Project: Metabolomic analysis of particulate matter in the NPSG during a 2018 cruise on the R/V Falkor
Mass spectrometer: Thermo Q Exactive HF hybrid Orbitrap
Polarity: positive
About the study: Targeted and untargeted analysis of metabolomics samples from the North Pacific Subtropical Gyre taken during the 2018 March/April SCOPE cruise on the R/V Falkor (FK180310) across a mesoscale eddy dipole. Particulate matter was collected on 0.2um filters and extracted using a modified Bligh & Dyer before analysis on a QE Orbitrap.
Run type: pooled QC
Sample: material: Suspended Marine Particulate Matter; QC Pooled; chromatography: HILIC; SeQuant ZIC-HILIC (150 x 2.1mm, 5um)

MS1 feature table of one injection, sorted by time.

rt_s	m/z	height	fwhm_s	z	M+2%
1208	95.546	4.6e4	44	-	-
1209	98.097	2.8e4	26	-	-
1210	223.133	2.7e4	48	-	-
1211	239.985	1.0e5	342	-	-
1212	307.956	2.9e4	67	-	-
1213	95.049	5.0e4	9	-	-
1213	98.991	3.0e4	31	-	-
1213	232.155	2.6e4	60	-	-
1216	182.078	7.3e4	358	-	-
1216	364.233	2.7e4	13	-	-
1217	140.082	4.5e4	30	-	-
1218	106.038	3.0e4	87	-	-
1220	98.995	5.9e4	292	-	-
1220	156.102	3.2e4	76	-	-
1220	151.075	2.7e4	100	-	-
1221	253.965	6.4e4	131	-	-
1223	264.144	2.9e4	66	-	-
1223	274.165	2.6e4	95	-	-
1224	150.027	2.9e4	15	-	-
1224	237.911	2.6e4	49	-	-
1226	165.064	5.1e4	11	-	-
1226	88.051	2.6e4	71	-	-
1227	198.008	6.8e4	366	-	-
1227	211.097	3.2e4	116	-	-
1228	98.991	4.8e4	15	-	-
1228	224.950	2.6e4	13	-	-
1228	274.274	2.6e4	11	-	-
1228	376.233	2.6e4	52	-	-
1228	114.067	2.6e4	7	-	-
1229	328.905	4.4e4	62	-	-
1230	95.050	6.0e4	36	-	-
1230	112.087	3.7e4	58	-	-
1230	149.096	3.1e4	59	-	-
1237	153.077	2.6e4	9	-	-
1238	238.951	6.0e4	72	-	-
1238	173.081	2.6e4	25	-	-
1239	303.959	6.3e4	77	-	-
1239	223.021	2.9e4	86	-	-
1240	246.170	3.1e4	80	-	-
1240	297.049	3.0e4	50	-	-
